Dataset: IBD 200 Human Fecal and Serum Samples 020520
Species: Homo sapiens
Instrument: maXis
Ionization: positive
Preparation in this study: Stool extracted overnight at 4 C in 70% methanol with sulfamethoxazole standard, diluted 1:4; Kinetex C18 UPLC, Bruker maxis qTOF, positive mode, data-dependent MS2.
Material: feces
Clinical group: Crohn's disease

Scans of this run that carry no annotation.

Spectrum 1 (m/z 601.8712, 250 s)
89.061 <572>
113.062 <51>
133.086 <999>
144.078 <676>
159.099 <74>
166.090 <849>
167.092 <48>
177.112 <562>
188.104 <381>
199.126 <78>
210.116 <358>
219.119 <64>
221.138 <202>
232.127 <186>
243.124 <77>
243.150 <61>
254.140 <123>
276.161 <99>
525.295 <66>
587.276 <52>
593.330 <50>
593.851 <91>
595.336 <49>

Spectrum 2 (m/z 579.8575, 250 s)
73.028 <31>
80.055 <54>
87.044 <114>
89.060 <611>
102.069 <173>
117.092 <31>
124.081 <200>
131.070 <33>
133.086 <999>
134.090 <46>
144.077 <177>
146.094 <76>
155.099 <184>
166.091 <105>
175.098 <50>
177.111 <402>
178.118 <51>
188.103 <130>
190.117 <31>
199.125 <70>
210.118 <38>
221.138 <164>
232.129 <40>
265.161 <54>
283.178 <32>
309.188 <61>
571.344 <41>
577.233 <33>

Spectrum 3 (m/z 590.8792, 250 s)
87.045 <40>
89.060 <437>
124.082 <21>
131.071 <55>
133.086 <999>
134.090 <78>
144.077 <420>
155.099 <107>
166.090 <150>
175.105 <28>
177.113 <453>
178.116 <54>
188.104 <227>
199.126 <62>
210.116 <143>
221.138 <147>
222.145 <32>
232.132 <81>
254.141 <51>
265.165 <82>
309.189 <38>
310.196 <21>
327.202 <21>
375.199 <45>
419.232 <29>
479.245 <27>
507.273 <24>
523.271 <25>

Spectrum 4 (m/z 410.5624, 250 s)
133.085 <480>
144.076 <643>
249.117 <526>
393.870 <441>
408.884 <999>

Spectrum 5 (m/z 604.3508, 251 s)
73.026 <36>
80.055 <113>
87.044 <99>
89.060 <512>
90.062 <39>
102.068 <124>
124.082 <162>
131.071 <49>
133.086 <999>
134.087 <69>
144.077 <347>
155.099 <213>
166.090 <247>
175.096 <59>
177.112 <585>
178.116 <55>
188.104 <200>
199.125 <139>
210.118 <105>
221.138 <164>
232.134 <50>
243.152 <46>
277.153 <35>
359.163 <99>
482.231 <68>
589.311 <34>
601.326 <157>
601.845 <91>

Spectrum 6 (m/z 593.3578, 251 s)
87.044 <186>
89.061 <490>
90.059 <46>
102.070 <81>
111.074 <47>
124.079 <68>
133.086 <999>
134.086 <60>
135.093 <45>
144.078 <457>
155.099 <171>
166.090 <530>
177.112 <817>
178.112 <75>
188.104 <412>
210.117 <153>
221.140 <230>
232.132 <68>
254.147 <88>
265.166 <79>
276.158 <58>
327.206 <53>
348.203 <44>
435.211 <46>
493.113 <48>
501.137 <46>
523.271 <46>
590.311 <48>

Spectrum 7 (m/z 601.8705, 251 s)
80.055 <55>
87.044 <28>
89.060 <391>
102.067 <138>
111.072 <29>
113.060 <34>
117.090 <32>
124.081 <200>
131.068 <43>
133.086 <999>
144.077 <79>
146.093 <43>
155.102 <120>
166.089 <114>
175.096 <67>
177.113 <527>
178.117 <27>
188.103 <101>
199.124 <22>
201.122 <28>
210.119 <65>
221.139 <180>
232.129 <61>
254.144 <70>
265.170 <36>
503.315 <22>
536.253 <32>
593.345 <33>

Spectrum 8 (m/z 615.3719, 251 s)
80.053 <34>
87.045 <67>
89.060 <562>
117.091 <44>
124.080 <74>
133.086 <999>
134.091 <93>
144.077 <481>
146.093 <41>
155.098 <101>
166.090 <488>
175.094 <104>
177.113 <448>
178.117 <65>
188.104 <313>
199.124 <115>
210.116 <182>
219.123 <63>
221.139 <154>
232.129 <118>
254.141 <70>
265.166 <53>
276.152 <40>
309.193 <48>
353.218 <41>
437.234 <32>
612.323 <39>
613.339 <54>

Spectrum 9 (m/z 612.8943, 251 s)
67.016 <61>
73.065 <44>
87.044 <75>
89.060 <725>
102.069 <120>
117.091 <131>
122.063 <54>
124.080 <72>
131.069 <105>
133.086 <999>
134.088 <54>
144.077 <666>
146.092 <59>
155.100 <100>
166.090 <560>
168.107 <49>
175.096 <55>
177.112 <477>
188.102 <486>
199.124 <80>
210.117 <277>
221.139 <325>
243.120 <57>
243.152 <56>
265.163 <55>
276.157 <49>
309.193 <88>
611.325 <44>

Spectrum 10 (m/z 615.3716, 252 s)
87.046 <80>
89.060 <802>
113.061 <53>
117.092 <93>
124.080 <67>
131.072 <62>
133.086 <999>
144.077 <532>
146.094 <69>
155.098 <208>
161.115 <47>
166.091 <345>
175.097 <70>
177.113 <704>
188.103 <188>
199.097 <50>
199.127 <121>
210.117 <196>
219.123 <55>
221.141 <206>
232.129 <165>
265.167 <62>
276.158 <53>
437.233 <53>
479.244 <59>
582.326 <55>
611.828 <70>
612.313 <52>

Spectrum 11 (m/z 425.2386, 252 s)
89.061 <607>
123.069 <320>
131.072 <230>
133.087 <999>
138.036 <279>
144.076 <456>
146.840 <215>
177.114 <682>
196.091 <362>
253.144 <347>
403.716 <373>
423.221 <969>

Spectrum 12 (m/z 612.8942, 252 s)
87.043 <151>
89.060 <628>
114.064 <56>
117.090 <78>
131.070 <94>
133.087 <960>
134.091 <143>
144.077 <456>
145.081 <62>
146.094 <67>
155.098 <67>
166.090 <500>
175.096 <121>
176.100 <53>
177.112 <999>
188.104 <326>
199.126 <64>
210.115 <302>
221.140 <396>
232.129 <251>
252.165 <74>
265.163 <86>
283.172 <54>
410.726 <61>
490.669 <51>
611.315 <95>

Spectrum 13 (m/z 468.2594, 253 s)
212.133 <38>
225.135 <22>
269.122 <25>
271.141 <58>
283.147 <33>
285.159 <228>
286.162 <68>
343.167 <204>
344.172 <999>
345.177 <306>
346.179 <38>

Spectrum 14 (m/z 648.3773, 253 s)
89.060 <618>
133.085 <681>
134.091 <167>
144.077 <800>
166.090 <784>
177.112 <414>
188.103 <999>
210.117 <478>
221.137 <249>
232.130 <292>
254.143 <423>
265.172 <156>
276.154 <251>
305.163 <63>
309.201 <103>
391.199 <61>
482.232 <260>
508.206 <66>
526.301 <93>
551.309 <60>
613.334 <92>
637.375 <211>
637.868 <111>
645.016 <80>
645.350 <358>
645.856 <279>
645.887 <365>
646.374 <262>

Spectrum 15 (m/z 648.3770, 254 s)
67.016 <11>
89.061 <93>
102.071 <11>
124.080 <10>
133.088 <203>
134.091 <22>
144.079 <124>
166.092 <101>
175.099 <13>
177.114 <109>
188.105 <68>
210.120 <89>
221.141 <45>
232.135 <41>
254.147 <41>
276.158 <20>
309.201 <11>
349.190 <13>
479.263 <10>
482.243 <18>
525.292 <11>
569.326 <10>
637.380 <18>
637.872 <10>
645.368 <32>
645.870 <38>
646.383 <20>
648.370 <999>

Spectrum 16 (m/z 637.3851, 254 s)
87.045 <44>
89.061 <574>
102.069 <49>
117.092 <53>
131.070 <108>
133.088 <999>
134.091 <133>
144.053 <47>
144.079 <444>
155.104 <40>
166.093 <395>
175.100 <56>
177.114 <768>
178.118 <52>
188.105 <433>
199.128 <72>
210.119 <273>
221.141 <227>
232.131 <271>
243.155 <43>
254.148 <115>
265.166 <254>
276.164 <44>
287.147 <95>
293.109 <41>
393.220 <40>
567.306 <45>
634.358 <57>

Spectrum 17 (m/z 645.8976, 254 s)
87.047 <110>
89.062 <650>
102.069 <103>
113.063 <61>
124.081 <179>
131.074 <51>
133.088 <999>
144.079 <676>
146.095 <93>
155.101 <142>
166.094 <527>
175.100 <61>
177.115 <764>
188.107 <488>
199.129 <134>
210.119 <347>
221.143 <312>
232.135 <254>
243.155 <130>
254.147 <77>
265.165 <88>
276.156 <59>
298.168 <61>
309.196 <78>
482.230 <96>
637.374 <72>
644.022 <693>
645.889 <167>

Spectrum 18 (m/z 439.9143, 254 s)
73.030 <157>
80.056 <253>
89.061 <683>
102.068 <236>
111.078 <143>
122.067 <103>
124.081 <337>
131.070 <68>
133.089 <660>
144.078 <106>
146.093 <87>
155.101 <147>
166.091 <482>
177.115 <643>
178.118 <143>
199.095 <88>
221.143 <115>
239.128 <78>
309.140 <69>
349.193 <87>
419.233 <96>
437.903 <438>
438.248 <281>
439.908 <999>

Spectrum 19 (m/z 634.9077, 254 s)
87.046 <54>
89.061 <748>
117.095 <53>
124.082 <101>
131.072 <48>
133.088 <999>
134.094 <72>
144.078 <621>
147.073 <46>
155.101 <126>
166.091 <446>
175.097 <54>
177.116 <347>
178.115 <60>
188.108 <330>
199.129 <107>
210.121 <336>
221.142 <206>
232.130 <86>
243.157 <61>
265.169 <140>
266.173 <72>
287.151 <45>
309.191 <71>
353.226 <80>
485.311 <49>
621.855 <46>
633.356 <96>

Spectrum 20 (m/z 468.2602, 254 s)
86.098 <58>
110.074 <79>
120.081 <44>
145.019 <45>
156.079 <104>
233.074 <71>
255.117 <47>
271.144 <68>
284.150 <43>
285.166 <222>
286.164 <77>
287.171 <44>
343.170 <228>
344.178 <999>
345.179 <359>
346.199 <49>
347.138 <45>

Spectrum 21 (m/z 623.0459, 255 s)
125.995 <41>
331.961 <69>
351.967 <51>
393.979 <153>
413.984 <88>
415.983 <89>
455.998 <138>
457.996 <49>
476.003 <149>
478.000 <321>
540.018 <847>
541.021 <100>
558.027 <254>
623.045 <999>

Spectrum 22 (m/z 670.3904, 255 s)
89.062 <79>
90.065 <12>
117.093 <13>
133.089 <145>
134.091 <16>
144.081 <51>
166.094 <131>
175.100 <18>
177.117 <119>
178.119 <13>
188.107 <129>
199.127 <12>
210.122 <85>
219.127 <14>
221.142 <34>
232.137 <40>
254.150 <41>
265.171 <16>
276.159 <15>
298.173 <13>
309.199 <24>
353.231 <13>
525.319 <14>
622.037 <16>
667.377 <56>
667.905 <35>
668.414 <28>
670.389 <999>

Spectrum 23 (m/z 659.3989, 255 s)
73.067 <26>
89.063 <462>
117.094 <64>
131.073 <67>
133.089 <999>
134.095 <34>
144.080 <323>
155.100 <64>
165.086 <33>
166.093 <256>
177.116 <548>
178.122 <36>
188.109 <69>
199.131 <98>
210.121 <172>
221.143 <122>
232.136 <91>
254.146 <105>
265.167 <97>
309.199 <40>
315.161 <33>
327.214 <33>
391.203 <28>
551.311 <31>
655.363 <28>
656.359 <63>
656.858 <42>
656.938 <48>

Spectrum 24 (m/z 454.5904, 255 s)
80.057 <209>
87.045 <104>
89.061 <583>
102.072 <107>
124.083 <161>
131.075 <143>
133.089 <999>
134.089 <136>
144.080 <517>
146.096 <269>
155.102 <124>
164.076 <152>
166.093 <384>
177.117 <322>
191.774 <144>
221.144 <342>
222.147 <132>
232.133 <115>
254.144 <150>
265.171 <140>
279.122 <99>
349.186 <126>
437.246 <134>
438.250 <119>
452.919 <647>

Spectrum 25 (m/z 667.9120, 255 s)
80.057 <65>
87.046 <83>
89.062 <435>
102.069 <61>
117.093 <56>
124.083 <65>
131.074 <101>
133.089 <999>
144.082 <216>
155.103 <128>
166.093 <227>
168.109 <59>
175.102 <64>
177.117 <331>
188.109 <148>
190.124 <44>
199.131 <116>
210.122 <146>
219.127 <52>
221.142 <172>
232.134 <64>
243.159 <69>
254.145 <80>
265.170 <95>
287.155 <49>
309.198 <40>
622.043 <83>
667.905 <116>

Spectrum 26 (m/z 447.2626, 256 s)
67.016 <45>
69.033 <42>
73.030 <83>
80.056 <222>
87.047 <123>
89.062 <680>
90.064 <59>
102.070 <335>
107.071 <43>
117.095 <37>
124.083 <273>
131.073 <60>
133.089 <999>
134.094 <70>
137.066 <58>
144.079 <201>
146.096 <148>
155.103 <108>
166.094 <80>
174.078 <48>
177.116 <435>
188.106 <57>
198.969 <36>
199.100 <40>
221.145 <114>
222.145 <47>
331.177 <60>
345.178 <42>

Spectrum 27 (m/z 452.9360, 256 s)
73.031 <139>
73.069 <45>
80.056 <107>
87.045 <105>
89.062 <788>
102.070 <335>
111.074 <45>
124.084 <214>
131.073 <58>
133.089 <999>
134.094 <47>
144.080 <261>
146.096 <70>
155.103 <50>
166.095 <140>
177.117 <356>
210.125 <54>
221.143 <156>
265.166 <47>
309.195 <60>
393.221 <84>
437.250 <159>
438.250 <71>
439.923 <51>

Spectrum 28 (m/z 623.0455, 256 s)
289.945 <42>
331.957 <86>
351.963 <58>
393.975 <119>
413.980 <86>
415.975 <129>
455.991 <151>
457.988 <46>
475.998 <176>
477.993 <333>
478.996 <46>
540.011 <950>
541.013 <108>
558.021 <283>
623.037 <999>

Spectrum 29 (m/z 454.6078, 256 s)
58.043 <59>
68.923 <59>
73.031 <200>
80.055 <139>
87.043 <56>
89.061 <639>
102.068 <228>
124.082 <334>
131.068 <72>
133.087 <999>
134.090 <64>
144.078 <354>
146.095 <120>
155.099 <82>
164.097 <59>
166.093 <58>
177.114 <493>
188.106 <104>
190.117 <71>
199.101 <92>
218.098 <80>
221.141 <93>
281.178 <55>
295.133 <55>
309.189 <60>
393.214 <143>
437.241 <104>
452.914 <201>

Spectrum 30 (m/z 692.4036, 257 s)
89.061 <318>
124.080 <120>
133.087 <999>
144.077 <439>
155.102 <138>
166.092 <616>
175.098 <104>
177.113 <679>
188.106 <373>
199.130 <102>
210.117 <432>
219.135 <90>
221.138 <192>
232.130 <205>
243.153 <141>
253.133 <73>
254.145 <217>
265.170 <121>
276.153 <129>
287.156 <77>
298.171 <102>
353.214 <77>
517.237 <85>
655.367 <108>
681.404 <134>
689.383 <132>
689.910 <432>
690.407 <319>

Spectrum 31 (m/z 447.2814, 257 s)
73.029 <289>
80.056 <357>
87.045 <217>
89.060 <884>
102.068 <171>
117.090 <152>
124.081 <253>
131.073 <76>
133.088 <999>
134.090 <51>
144.078 <132>
146.098 <109>
155.102 <153>
161.121 <46>
177.113 <283>
178.116 <59>
188.108 <82>
221.141 <57>
232.130 <47>
240.112 <46>
276.157 <68>

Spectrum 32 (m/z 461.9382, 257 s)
58.043 <38>
73.029 <226>
80.056 <81>
87.044 <75>
89.061 <748>
90.065 <57>
102.068 <231>
111.073 <47>
120.085 <35>
124.082 <265>
131.071 <47>
133.087 <999>
134.091 <68>
137.065 <71>
144.079 <285>
146.095 <46>
155.100 <62>
166.092 <134>
175.086 <36>
177.115 <400>
196.088 <35>
210.120 <60>
218.102 <46>
221.143 <45>
232.131 <47>
309.194 <38>
331.175 <79>
393.215 <35>

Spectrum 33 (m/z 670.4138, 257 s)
89.061 <698>
102.069 <168>
111.075 <85>
117.092 <71>
124.082 <203>
133.087 <999>
134.092 <63>
144.079 <223>
146.095 <58>
155.101 <183>
166.092 <204>
168.109 <117>
176.101 <55>
177.114 <534>
188.104 <85>
199.125 <50>
210.119 <68>
221.142 <280>
232.128 <46>
243.152 <149>
254.142 <136>
265.167 <51>
276.157 <100>
283.174 <59>
622.030 <115>
667.357 <55>
667.889 <58>
668.389 <92>

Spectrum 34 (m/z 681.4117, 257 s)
73.066 <107>
80.054 <63>
87.046 <123>
89.060 <525>
117.092 <68>
133.088 <999>
134.093 <58>
144.078 <410>
155.100 <86>
166.090 <359>
175.101 <92>
177.114 <500>
178.116 <81>
188.104 <291>
199.127 <100>
210.118 <203>
221.142 <212>
222.145 <55>
232.131 <106>
243.156 <74>
254.140 <64>
265.164 <93>
309.197 <87>
353.217 <56>
525.291 <60>
678.373 <81>
679.358 <52>
679.426 <53>

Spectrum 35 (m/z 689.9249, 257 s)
87.044 <62>
89.061 <588>
102.069 <140>
113.061 <65>
117.093 <66>
124.080 <114>
131.071 <66>
133.087 <999>
144.078 <264>
155.102 <206>
161.117 <51>
166.091 <178>
175.096 <70>
177.114 <828>
188.105 <169>
199.127 <262>
210.118 <103>
221.140 <219>
232.132 <89>
243.148 <77>
265.171 <281>
309.195 <55>
331.204 <74>
353.220 <121>
681.405 <81>
681.905 <69>
687.441 <55>
689.929 <80>

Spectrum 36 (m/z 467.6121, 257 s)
73.030 <90>
80.056 <64>
87.046 <125>
89.061 <598>
102.068 <111>
111.042 <44>
111.074 <90>
117.093 <41>
122.064 <47>
124.082 <345>
133.088 <999>
134.093 <61>
144.078 <194>
146.095 <95>
155.099 <65>
166.091 <175>
168.108 <113>
177.114 <513>
178.114 <37>
188.103 <184>
210.119 <46>
221.140 <118>
232.135 <37>
305.159 <57>
344.178 <69>
393.218 <39>
464.764 <48>

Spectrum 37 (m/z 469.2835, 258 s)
58.042 <49>
73.029 <122>
80.054 <180>
87.044 <128>
89.060 <896>
102.068 <238>
111.072 <83>
124.082 <365>
131.070 <47>
133.086 <999>
134.090 <79>
144.076 <245>
146.093 <95>
155.099 <45>
166.089 <249>
168.108 <68>
177.113 <512>
178.115 <83>
188.102 <67>
210.117 <72>
221.140 <91>
344.174 <65>
349.188 <84>
391.198 <63>
393.212 <101>
437.232 <57>
467.248 <268>

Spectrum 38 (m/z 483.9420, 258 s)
89.060 <319>
102.067 <135>
117.091 <71>
124.077 <95>
133.086 <999>
135.112 <63>
144.077 <669>
145.081 <74>
166.090 <640>
175.095 <84>
177.111 <528>
180.103 <71>
188.103 <193>
199.125 <71>
210.115 <195>
221.136 <152>
254.143 <133>
265.163 <68>
287.146 <90>
438.250 <85>
481.922 <955>
482.256 <583>

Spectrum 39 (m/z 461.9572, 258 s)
73.030 <106>
80.054 <285>
87.045 <103>
89.060 <999>
90.061 <49>
102.067 <474>
124.080 <217>
125.083 <72>
131.070 <88>
133.086 <917>
134.089 <93>
144.077 <120>
146.093 <239>
166.093 <129>
177.111 <395>
221.141 <112>
309.189 <41>
336.124 <38>
391.189 <43>
419.228 <35>

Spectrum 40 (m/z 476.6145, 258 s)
58.043 <51>
73.026 <67>
80.055 <87>
87.045 <98>
89.060 <698>
90.065 <90>
102.067 <286>
117.093 <49>
124.082 <314>
131.059 <38>
131.072 <45>
133.086 <999>
134.088 <73>
144.076 <365>
146.093 <65>
155.100 <180>
166.089 <286>
177.112 <411>
178.114 <68>
188.101 <104>
210.117 <67>
221.139 <123>
309.195 <39>
375.198 <51>

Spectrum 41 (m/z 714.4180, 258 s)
73.067 <56>
87.045 <78>
89.059 <333>
117.089 <63>
124.084 <86>
131.070 <113>
133.086 <999>
134.091 <58>
144.076 <240>
155.100 <92>
166.089 <305>
177.112 <735>
178.113 <67>
188.105 <260>
195.124 <60>
199.124 <105>
210.114 <81>
221.139 <201>
232.131 <272>
243.150 <75>
254.138 <58>
276.156 <86>
309.186 <54>
441.269 <54>
703.407 <75>
711.389 <54>
711.921 <288>
712.409 <142>

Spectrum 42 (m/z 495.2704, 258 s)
71.051 <183>
89.060 <970>
99.044 <189>
105.072 <167>
133.087 <999>
144.077 <539>
145.100 <280>
157.102 <210>
159.115 <357>
166.093 <225>
171.120 <189>
173.133 <178>
175.149 <248>
177.112 <672>
178.115 <176>
185.135 <229>
189.043 <210>
201.128 <269>
210.116 <194>
211.108 <175>
213.164 <214>
227.101 <173>
233.067 <270>
247.136 <399>
269.192 <180>
293.188 <168>
371.219 <248>
481.262 <176>

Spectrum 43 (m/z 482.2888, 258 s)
73.028 <42>
80.054 <138>
87.044 <40>
89.060 <500>
102.068 <204>
117.093 <41>
124.081 <252>
131.068 <55>
133.087 <999>
134.090 <68>
137.060 <47>
144.077 <284>
146.092 <85>
155.099 <122>
166.090 <180>
175.096 <42>
177.112 <433>
178.116 <65>
188.105 <95>
210.116 <66>
221.139 <185>
222.142 <47>
232.128 <38>
283.172 <41>
309.189 <44>
349.184 <45>
437.245 <40>

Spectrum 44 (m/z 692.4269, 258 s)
87.044 <174>
89.060 <562>
102.068 <116>
117.091 <104>
121.846 <66>
124.082 <190>
131.070 <61>
133.087 <999>
134.089 <162>
146.098 <167>
155.099 <312>
161.115 <64>
166.090 <65>
167.097 <58>
175.099 <112>
177.111 <830>
188.105 <120>
199.124 <137>
221.140 <454>
243.149 <92>
265.164 <84>
633.284 <73>
689.882 <92>
690.414 <86>

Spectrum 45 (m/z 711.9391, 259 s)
87.043 <94>
89.060 <477>
90.063 <50>
117.095 <67>
124.081 <116>
131.070 <93>
133.086 <999>
146.094 <50>
155.099 <140>
158.086 <55>
159.105 <65>
166.090 <176>
177.113 <855>
178.114 <143>
188.102 <253>
199.126 <124>
210.114 <113>
219.121 <67>
221.138 <381>
232.130 <137>
243.153 <55>
254.141 <145>
265.165 <189>
276.157 <82>
309.194 <73>
703.402 <104>
703.898 <69>
709.444 <55>

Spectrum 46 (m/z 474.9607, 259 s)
73.029 <80>
80.055 <214>
87.045 <113>
89.060 <751>
102.068 <395>
111.074 <52>
115.077 <31>
117.091 <31>
122.062 <52>
124.081 <351>
133.085 <999>
134.090 <89>
135.101 <26>
144.077 <165>
146.092 <177>
155.100 <34>
166.091 <130>
177.113 <559>
187.109 <24>
188.104 <88>
199.125 <44>
210.117 <48>
221.139 <170>
232.130 <31>
265.163 <36>
419.224 <39>
441.742 <28>

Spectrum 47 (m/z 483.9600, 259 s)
73.031 <140>
80.054 <74>
87.044 <69>
89.060 <999>
90.063 <67>
102.068 <192>
124.081 <294>
131.067 <47>
133.086 <766>
134.091 <49>
144.077 <308>
155.098 <90>
166.090 <276>
168.106 <105>
175.095 <76>
177.113 <450>
179.116 <40>
188.105 <95>
190.119 <45>
221.138 <207>
349.185 <53>
359.159 <50>
393.208 <111>
419.225 <42>
481.255 <81>
481.923 <286>
482.258 <231>

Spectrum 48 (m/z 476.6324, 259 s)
73.029 <126>
80.055 <134>
87.045 <95>
89.060 <659>
90.062 <66>
102.067 <347>
111.074 <40>
115.077 <39>
117.090 <40>
122.064 <34>
124.081 <296>
131.072 <36>
133.086 <999>
134.089 <81>
144.077 <106>
146.069 <30>
146.094 <90>
155.099 <145>
159.100 <37>
166.089 <48>
168.105 <30>
177.113 <327>
178.116 <54>
188.105 <91>
221.137 <100>
254.145 <30>
265.168 <58>
419.228 <30>

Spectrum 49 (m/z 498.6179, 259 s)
73.064 <53>
87.044 <105>
89.060 <534>
102.067 <276>
124.081 <336>
133.086 <999>
134.089 <89>
144.077 <543>
146.092 <136>
155.100 <76>
166.090 <255>
168.107 <90>
177.112 <660>
178.114 <57>
188.104 <140>
190.118 <67>
210.119 <114>
221.139 <63>
232.131 <119>
265.167 <48>
284.142 <47>
309.192 <63>
349.181 <62>
481.265 <85>
496.601 <516>
496.934 <331>

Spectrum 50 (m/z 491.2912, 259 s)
73.028 <116>
80.055 <159>
87.044 <96>
89.060 <625>
90.064 <25>
102.068 <289>
111.070 <52>
124.081 <325>
131.071 <74>
133.086 <999>
134.089 <48>
144.077 <304>
146.066 <36>
146.093 <195>
155.099 <49>
166.088 <133>
167.092 <31>
177.112 <399>
178.115 <46>
188.103 <79>
199.123 <24>
210.117 <66>
221.139 <72>
331.179 <24>
435.222 <27>
477.247 <40>

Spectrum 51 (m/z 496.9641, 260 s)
73.028 <78>
80.054 <105>
87.044 <82>
89.060 <832>
90.063 <47>
102.068 <138>
122.062 <45>
124.081 <352>
131.071 <43>
133.086 <999>
134.090 <63>
144.076 <352>
146.093 <160>
155.099 <129>
166.090 <279>
177.113 <392>
178.117 <73>
188.102 <135>
221.137 <142>
247.129 <58>
265.166 <61>
309.196 <47>
437.236 <60>
449.251 <40>
477.254 <56>
481.265 <83>
